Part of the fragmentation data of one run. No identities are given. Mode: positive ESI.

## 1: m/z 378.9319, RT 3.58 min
Dominant (over 25%): 296.866
Intermediate (5 to 25%): 200.852, 332.883, 334.036, 335.036, 337.763, 346.932, 360.829, 361.728
Minor (up to 5%): 123.064, 198.903, 205.032, 247.229, 250.201, 258.897, 281.187, 297.985, 312.985, 319.980, 343.268, 352.183, 362.777

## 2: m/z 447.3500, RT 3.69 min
Dominant (over 25%): 141.104, 289.112, 431.111
Intermediate (5 to 25%): 307.131, 343.164, 429.456, 430.470
Minor (up to 5%): 133.019, 149.116, 341.093, 402.688, 403.302, 411.815, 418.014, 419.812, 432.169

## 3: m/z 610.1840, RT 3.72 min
Dominant (over 25%): 221.085, 355.070, 356.071
Intermediate (5 to 25%): 149.045, 222.085, 239.095, 240.095, 281.051, 282.051, 285.010, 286.010, 299.062, 300.063, 344.977, 345.978, 400.985, 401.985, 415.037, 416.036, 419.994
Minor (up to 5%): 167.058, 266.999

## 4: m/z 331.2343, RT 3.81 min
Dominant (over 25%): 185.094
Intermediate (5 to 25%): 187.104, 199.155, 256.177, 274.165, 287.182
Minor (up to 5%): 110.063, 116.072, 252.979, 254.984, 286.160, 288.189, 299.270, 313.241

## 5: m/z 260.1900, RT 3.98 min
Dominant (over 25%): 201.111
Intermediate (5 to 25%): 85.117, 183.150, 190.102, 215.111, 216.195, 225.258, 242.153, 243.143
Minor (up to 5%): 104.110, 126.089, 146.975, 171.193, 184.117, 186.135, 197.189, 199.168, 202.136, 204.210, 218.122, 228.041, 232.208

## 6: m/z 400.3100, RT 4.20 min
Dominant (over 25%): 337.252
Intermediate (5 to 25%): 255.144, 256.228, 301.263, 319.239, 355.253, 382.293, 383.333
Minor (up to 5%): 111.098, 129.051, 187.207, 253.243, 259.097, 265.319, 273.255, 274.203, 299.168, 327.232, 338.102, 364.345, 365.285, 368.224

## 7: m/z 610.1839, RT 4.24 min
Dominant (over 25%): 221.084, 285.010, 355.070
Intermediate (5 to 25%): 149.045, 239.095, 281.051, 299.062, 344.977, 400.985, 415.036, 418.996
Minor (up to 5%): 147.066, 167.055, 225.043, 266.999, 268.977, 326.965, 373.081, 425.326, 489.053

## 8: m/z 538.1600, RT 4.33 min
Dominant (over 25%): 149.045, 151.041, 281.051, 282.052, 283.048, 299.062, 300.063, 301.059, 346.974, 417.035
Intermediate (5 to 25%): 147.066, 150.044, 167.056, 221.084, 223.065, 328.963, 343.015, 344.975, 345.977, 361.025, 415.036, 416.038

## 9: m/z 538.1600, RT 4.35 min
Dominant (over 25%): 505.101, 521.169
Intermediate (5 to 25%): 281.007, 282.012, 283.081, 520.526
Minor (up to 5%): 493.407, 503.900, 506.023, 519.549, 522.006

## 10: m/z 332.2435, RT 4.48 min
Dominant (over 25%): 84.994, 145.032, 256.177, 273.138, 274.188, 315.120, 332.247
Intermediate (5 to 25%): 146.066, 153.114, 154.067, 163.178, 172.125, 187.152, 205.084, 255.010, 270.205, 275.092, 287.309, 288.009, 297.197, 299.235, 316.111

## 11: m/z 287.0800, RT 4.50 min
Dominant (over 25%): 177.064, 269.085
Intermediate (5 to 25%): 227.057, 270.124
Minor (up to 5%): 161.058, 175.112, 186.108, 187.038, 200.939, 205.035, 206.156, 225.119, 230.281, 234.162, 242.167, 245.042, 246.108, 251.013, 255.095, 270.932

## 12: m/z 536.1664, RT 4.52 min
Dominant (over 25%): 149.045, 281.051, 299.062, 415.037
Intermediate (5 to 25%): 167.055, 221.084, 223.064, 239.095, 326.965, 341.018, 344.977, 359.029
Minor (up to 5%): 147.065, 225.043, 283.031, 297.083, 355.071, 399.002, 503.106

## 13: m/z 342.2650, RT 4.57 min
Dominant (over 25%): 201.190, 279.177, 297.264, 324.279, 325.234
Intermediate (5 to 25%): 104.032, 199.256, 201.941, 226.121, 243.298, 261.133, 269.210, 281.240, 282.215
Minor (up to 5%): 133.082, 145.160, 161.079, 179.155, 247.308, 253.216, 265.134, 289.190

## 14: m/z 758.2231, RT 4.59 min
Dominant (over 25%): 149.045, 221.085, 225.043, 281.052, 299.062, 341.018, 355.070, 359.029, 415.037
Intermediate (5 to 25%): 167.056, 184.074, 188.104, 234.755, 239.095, 242.218, 285.009, 320.199, 344.977, 429.084, 474.990, 678.915, 696.177

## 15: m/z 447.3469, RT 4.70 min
Dominant (over 25%): 141.068, 289.159, 307.161, 431.048
Intermediate (5 to 25%): 99.121, 148.985, 288.132, 384.175, 402.292, 411.295, 429.458
Minor (up to 5%): 155.199, 310.369, 339.350, 348.126, 356.213, 385.933, 387.067, 401.039, 403.255, 415.313, 415.987

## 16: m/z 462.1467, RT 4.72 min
Dominant (over 25%): 445.104
Intermediate (5 to 25%): 381.213, 399.260, 417.269, 444.264
Minor (up to 5%): 109.104, 157.120, 227.088, 268.139, 290.258, 341.084, 345.284, 358.421, 359.982, 363.217, 373.280, 385.254, 403.211, 404.143, 416.356, 426.059, 445.926

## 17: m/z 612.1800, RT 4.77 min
Dominant (over 25%): 149.045, 221.084, 223.080, 281.053, 285.010, 286.010, 287.007, 299.062, 301.061, 355.070, 356.071, 357.069, 402.983
Intermediate (5 to 25%): 151.041, 167.055, 222.084, 239.095, 283.049, 346.975, 400.981, 401.984, 420.992

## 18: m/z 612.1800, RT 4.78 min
Dominant (over 25%): 355.028, 355.984, 356.998
Intermediate (5 to 25%): 579.200, 594.967
Minor (up to 5%): 221.058, 223.000, 266.988, 280.974, 281.791, 283.076, 371.062, 372.126, 373.105, 426.301, 427.389, 461.148, 531.165, 548.488, 567.229, 577.572, 593.729

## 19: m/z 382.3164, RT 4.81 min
Dominant (over 25%): 103.104, 175.042, 337.115, 364.265
Intermediate (5 to 25%): 203.113, 206.022, 254.858, 308.104, 309.113, 319.098, 323.808, 338.358, 346.421, 347.182, 350.265, 365.253, 368.953
Minor (up to 5%): 260.895, 301.265, 321.684, 327.129, 340.279

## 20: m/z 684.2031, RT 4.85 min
Dominant (over 25%): 149.045, 221.085, 225.043, 341.018, 355.070, 359.029, 429.089
Intermediate (5 to 25%): 167.056, 223.064, 239.095, 281.051, 285.010, 299.063, 400.986, 418.993
Minor (up to 5%): 147.066, 227.023, 295.103, 326.297, 475.009, 618.619, 651.458

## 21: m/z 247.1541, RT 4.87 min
Dominant (over 25%): 201.017, 203.033, 215.118
Intermediate (5 to 25%): 101.098, 119.041, 155.016, 157.027, 159.005, 185.024, 204.036, 229.134

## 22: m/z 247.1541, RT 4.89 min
Dominant (over 25%): 203.070, 229.143, 230.096
Intermediate (5 to 25%): 85.047, 113.052, 119.073, 124.119, 201.123, 204.014, 215.200
Minor (up to 5%): 163.073, 170.130, 172.932, 202.188, 205.082, 205.961

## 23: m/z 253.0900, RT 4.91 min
Dominant (over 25%): 235.096
Intermediate (5 to 25%): 169.146, 175.070, 176.985, 193.134, 195.118, 197.061, 207.165, 211.089, 217.149, 221.073, 225.163, 235.938
Minor (up to 5%): 115.088, 123.081, 133.047, 140.971, 151.038, 167.839, 171.057, 179.124, 210.126

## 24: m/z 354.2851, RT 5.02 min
Dominant (over 25%): 103.016, 175.031, 337.186
Intermediate (5 to 25%): 309.180, 336.241
Minor (up to 5%): 123.070, 267.039, 291.181, 296.279, 308.018, 311.309, 313.929, 322.295, 324.073

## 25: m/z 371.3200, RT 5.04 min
Dominant (over 25%): 129.004, 147.026, 241.086, 259.174
Intermediate (5 to 25%): 326.244, 327.117, 329.028, 353.244, 355.145
Minor (up to 5%): 111.073, 195.093, 203.174, 260.282, 269.138, 294.364, 295.056, 311.060, 329.974, 339.296, 354.253, 356.222, 362.804

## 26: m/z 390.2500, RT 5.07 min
Dominant (over 25%): 327.241, 345.120, 372.238
Intermediate (5 to 25%): 227.190, 373.318
Minor (up to 5%): 113.070, 125.128, 155.058, 156.175, 167.162, 169.062, 183.178, 207.101, 291.210, 302.290, 309.206, 316.274, 326.319, 330.302, 348.800, 354.428, 355.221

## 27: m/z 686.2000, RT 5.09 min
Dominant (over 25%): 429.032, 430.088, 431.133
Intermediate (5 to 25%): 221.097, 341.046, 342.216, 343.038, 355.097, 356.231, 357.022, 371.081, 623.325, 653.269
Minor (up to 5%): 417.115, 445.207, 447.105, 482.279, 498.501, 587.403, 605.455, 641.486, 668.557

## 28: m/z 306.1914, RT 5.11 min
Dominant (over 25%): 261.137, 274.138, 288.122, 289.092
Intermediate (5 to 25%): 115.007, 127.093, 151.084, 157.140, 164.130, 166.115, 169.033, 211.137, 215.199, 219.268, 227.891, 232.182, 236.090, 243.279, 246.278, 270.270, 271.081, 279.031

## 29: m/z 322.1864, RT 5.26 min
Dominant (over 25%): 277.138
Intermediate (5 to 25%): 276.229, 278.265, 304.369, 305.346
Minor (up to 5%): 100.993, 171.146, 195.244, 196.067, 203.135, 222.229, 231.113, 249.250, 250.213, 259.100, 262.293, 273.958, 279.238, 280.304, 286.053, 287.159, 290.223

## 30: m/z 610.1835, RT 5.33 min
Dominant (over 25%): 221.084, 285.010, 355.070
Intermediate (5 to 25%): 149.045, 239.095, 266.999, 281.051, 299.062, 344.976, 400.985, 415.036, 418.996
Minor (up to 5%): 147.065, 167.055, 225.043, 268.980, 326.965, 339.040, 425.326, 489.061

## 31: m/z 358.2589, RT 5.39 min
Dominant (over 25%): 155.056, 282.267, 296.157, 299.205, 300.193, 314.285, 341.221, 342.257
Intermediate (5 to 25%): 85.050, 137.029, 138.075, 156.128, 162.095, 179.150, 209.131, 212.148, 228.186, 285.066, 302.734, 313.171, 317.838, 324.234

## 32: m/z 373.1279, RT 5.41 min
Dominant (over 25%): 310.300, 328.196, 355.159
Intermediate (5 to 25%): 129.097, 147.088, 181.202, 209.095, 225.048, 245.238, 259.274, 260.227, 261.227, 262.985, 278.241, 299.268, 309.074, 311.174, 315.266, 329.303, 338.204, 356.176, 357.251

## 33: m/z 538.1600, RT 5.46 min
Dominant (over 25%): 149.045, 151.041, 281.051, 282.051, 283.048, 299.062, 300.062, 301.059, 346.975, 417.035
Intermediate (5 to 25%): 147.065, 150.044, 167.055, 221.083, 223.065, 239.094, 328.964, 343.016, 344.975, 359.026, 361.026, 416.037

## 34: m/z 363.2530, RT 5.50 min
Dominant (over 25%): 247.111, 345.258
Intermediate (5 to 25%): 148.974, 265.145, 303.066, 318.248, 327.231, 346.161
Minor (up to 5%): 144.926, 191.098, 195.156, 245.038, 250.282, 251.091, 254.907, 272.138, 283.205, 300.138, 317.209, 319.316, 321.862, 331.345

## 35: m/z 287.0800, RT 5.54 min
Dominant (over 25%): 177.029, 269.134
Intermediate (5 to 25%): 213.110, 227.111, 242.138, 255.236, 270.108
Minor (up to 5%): 145.120, 147.097, 181.103, 189.062, 193.160, 195.070, 205.037, 219.213, 226.201, 228.121, 231.106, 241.173, 243.039, 245.246, 251.151

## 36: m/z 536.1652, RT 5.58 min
Dominant (over 25%): 149.045, 281.051, 299.062, 344.977, 415.037
Intermediate (5 to 25%): 147.066, 167.055, 221.084, 223.064, 239.095, 326.966, 341.018, 359.029
Minor (up to 5%): 225.043, 297.085, 355.071, 503.108

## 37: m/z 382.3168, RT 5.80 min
Dominant (over 25%): 250.112
Intermediate (5 to 25%): 103.076, 182.049, 194.050
Minor (up to 5%): 94.038, 114.152, 140.918, 161.131, 232.120, 232.269, 277.861

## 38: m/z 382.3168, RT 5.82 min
Dominant (over 25%): 103.064, 175.121, 250.161, 337.272, 364.329
Intermediate (5 to 25%): 301.215, 319.379, 336.372, 346.251, 347.350, 365.333
Minor (up to 5%): 203.074, 220.019, 232.187, 251.303, 252.234, 278.258, 281.118, 305.354, 309.354, 322.092, 333.884

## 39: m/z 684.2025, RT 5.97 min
Dominant (over 25%): 149.045, 221.084, 225.043, 285.010, 341.018, 355.070, 359.029
Intermediate (5 to 25%): 167.055, 223.063, 239.094, 266.998, 281.052, 299.062, 324.986, 400.986, 418.998
Minor (up to 5%): 147.066, 207.031, 342.994, 344.980, 429.090, 502.048

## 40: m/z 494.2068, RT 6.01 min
Dominant (over 25%): 449.301, 476.358
Intermediate (5 to 25%): 113.086, 131.092, 161.015, 261.264, 364.293, 404.225, 413.247, 420.154, 431.281, 436.155, 458.169, 459.311, 462.254, 485.207
Minor (up to 5%): 195.105, 205.216, 287.128, 377.155, 385.207, 397.313

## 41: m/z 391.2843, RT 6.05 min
Dominant (over 25%): 113.079, 148.986, 279.126
Intermediate (5 to 25%): 71.063, 167.042, 261.066, 373.289
Minor (up to 5%): 280.048, 328.276, 345.374, 391.283

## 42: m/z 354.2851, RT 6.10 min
Dominant (over 25%): 103.020, 175.022, 337.206
Intermediate (5 to 25%): 309.145, 336.177
Minor (up to 5%): 101.097, 119.065, 173.974, 222.085, 266.976, 291.292, 294.052, 295.079, 318.295, 319.225, 327.213

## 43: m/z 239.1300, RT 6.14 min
Dominant (over 25%): 163.023, 221.129
Intermediate (5 to 25%): 117.032, 133.075, 179.124, 193.093, 197.053, 203.227
Minor (up to 5%): 81.096, 135.064, 137.118, 151.169, 163.840, 165.165, 177.081, 181.178, 195.118, 196.138, 197.895, 198.968, 211.229, 222.174

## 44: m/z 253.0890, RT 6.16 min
Dominant (over 25%): 195.095, 235.114
Intermediate (5 to 25%): 109.132, 193.232, 197.196, 207.253, 210.995, 217.164, 225.219
Minor (up to 5%): 111.146, 123.137, 135.118, 137.158, 143.088, 147.112, 151.152, 153.168, 169.130, 174.999, 177.124, 181.016, 236.178

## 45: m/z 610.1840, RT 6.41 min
Dominant (over 25%): 149.045, 221.084, 239.095, 281.051, 285.010, 299.062, 355.070, 400.985
Intermediate (5 to 25%): 167.055, 225.043, 266.999, 344.976, 415.037, 418.995
Minor (up to 5%): 91.058, 113.060, 147.066, 159.066, 268.979, 326.966, 359.027, 425.328

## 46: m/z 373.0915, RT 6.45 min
Dominant (over 25%): 187.153, 309.192, 313.127, 328.230, 331.083, 355.216, 356.219, 357.093
Intermediate (5 to 25%): 148.074, 169.150, 177.168, 227.141, 243.248, 260.323, 263.084, 270.259, 283.290, 310.306, 314.197, 327.265, 337.163, 343.130

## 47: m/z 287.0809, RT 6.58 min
Dominant (over 25%): 176.976, 269.153
Intermediate (5 to 25%): 223.053, 227.125, 231.204, 270.161
Minor (up to 5%): 154.072, 175.017, 179.102, 203.136, 205.053, 224.865, 229.215, 241.171, 242.039, 242.985, 243.989, 245.039, 249.263, 251.239, 255.178, 272.257

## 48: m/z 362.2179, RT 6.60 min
Dominant (over 25%): 99.112, 247.011, 345.140
Intermediate (5 to 25%): 148.963, 265.097, 346.172
Minor (up to 5%): 109.101, 233.124, 237.126, 247.720, 251.245, 263.113, 271.176, 275.186, 276.896, 289.088, 300.284, 303.123, 304.150, 305.005, 318.203, 327.168

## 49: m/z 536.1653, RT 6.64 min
Dominant (over 25%): 149.045, 281.051, 299.062, 344.977, 415.037
Intermediate (5 to 25%): 167.055, 221.084, 223.064, 239.095, 326.966, 341.018, 359.029
Minor (up to 5%): 147.066, 225.043, 283.030, 355.070, 503.112

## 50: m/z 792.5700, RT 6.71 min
Dominant (over 25%): 607.606
Intermediate (5 to 25%): 605.619, 606.582, 651.637
Minor (up to 5%): 344.314, 509.139, 608.588, 687.470, 694.624, 729.324, 730.872, 774.635, 775.573

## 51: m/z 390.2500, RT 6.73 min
Dominant (over 25%): 372.220
Intermediate (5 to 25%): 260.140, 327.265, 330.181, 345.226, 348.216, 373.230
Minor (up to 5%): 111.070, 139.066, 151.142, 157.152, 169.136, 217.119, 263.144, 267.217, 309.173, 316.229, 331.970, 333.023, 343.872, 354.239, 358.381

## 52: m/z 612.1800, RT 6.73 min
Dominant (over 25%): 221.084, 285.010, 355.070, 356.070, 357.068
Intermediate (5 to 25%): 149.045, 151.042, 222.085, 223.081, 239.095, 281.052, 282.050, 283.049, 286.010, 287.006, 299.062, 300.061, 301.060, 402.983, 415.039, 417.034, 420.994

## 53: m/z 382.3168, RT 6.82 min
Dominant (over 25%): 103.020, 175.104, 337.243
Intermediate (5 to 25%): 319.254, 338.133, 347.253, 364.212, 365.263
Minor (up to 5%): 174.207, 176.001, 218.841, 285.239, 287.101, 301.250, 323.094, 325.111, 329.193, 333.862, 336.202, 340.245, 346.330, 366.173

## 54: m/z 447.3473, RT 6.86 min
Dominant (over 25%): 141.052, 289.109, 307.202, 431.022
Intermediate (5 to 25%): 85.051, 402.214, 429.284
Minor (up to 5%): 149.049, 273.162, 323.034, 324.192, 329.016, 340.911, 342.055, 343.119, 368.143, 370.273, 384.353, 386.849, 389.270, 391.278, 412.164

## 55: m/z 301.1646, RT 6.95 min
Dominant (over 25%): 240.232
Intermediate (5 to 25%): 283.077, 283.170
Minor (up to 5%): 111.978, 123.930, 203.802, 234.778, 278.799, 283.206

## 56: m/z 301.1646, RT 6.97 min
Dominant (over 25%): 240.290, 256.142, 283.136, 284.214
Intermediate (5 to 25%): 159.130, 163.055, 173.208, 185.165, 187.182, 192.906, 213.091, 219.193, 241.150, 243.151, 245.191, 257.219, 259.179, 259.994, 260.954
Minor (up to 5%): 113.075, 199.180, 273.300

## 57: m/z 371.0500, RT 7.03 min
Dominant (over 25%): 195.036
Intermediate (5 to 25%): 116.968, 129.055, 268.949, 310.997, 329.008
Minor (up to 5%): 111.044, 118.984, 159.015, 161.031, 192.897, 252.953, 268.264, 269.130, 285.009, 353.046, 355.071

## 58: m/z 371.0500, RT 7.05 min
Dominant (over 25%): 129.045, 147.086, 241.216, 259.174, 328.993, 355.071
Intermediate (5 to 25%): 111.068, 195.038, 268.317, 269.193, 295.057, 311.057, 325.299, 326.133, 353.231
Minor (up to 5%): 260.026, 265.902, 271.106, 289.196, 308.288, 315.138, 354.234

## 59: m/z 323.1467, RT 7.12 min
Dominant (over 25%): 278.120, 305.161
Intermediate (5 to 25%): 251.116, 257.300, 259.303, 263.162, 265.073, 277.096, 287.141, 291.150, 295.135, 306.196
Minor (up to 5%): 111.047, 197.139, 198.053, 203.175, 211.147, 245.097, 263.790, 268.145, 269.265, 274.958

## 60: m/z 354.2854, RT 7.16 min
Dominant (over 25%): 103.045, 175.018, 337.212
Intermediate (5 to 25%): 309.206, 336.306
Minor (up to 5%): 119.093, 255.105, 267.105, 291.207, 295.238, 296.189

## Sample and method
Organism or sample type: Mus musculus
Instrument: LTQ Orbitrap Velos
Time: 4 days
Treatment: mock infection (PBS)
Method: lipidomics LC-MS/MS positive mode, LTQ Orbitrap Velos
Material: lung
Project: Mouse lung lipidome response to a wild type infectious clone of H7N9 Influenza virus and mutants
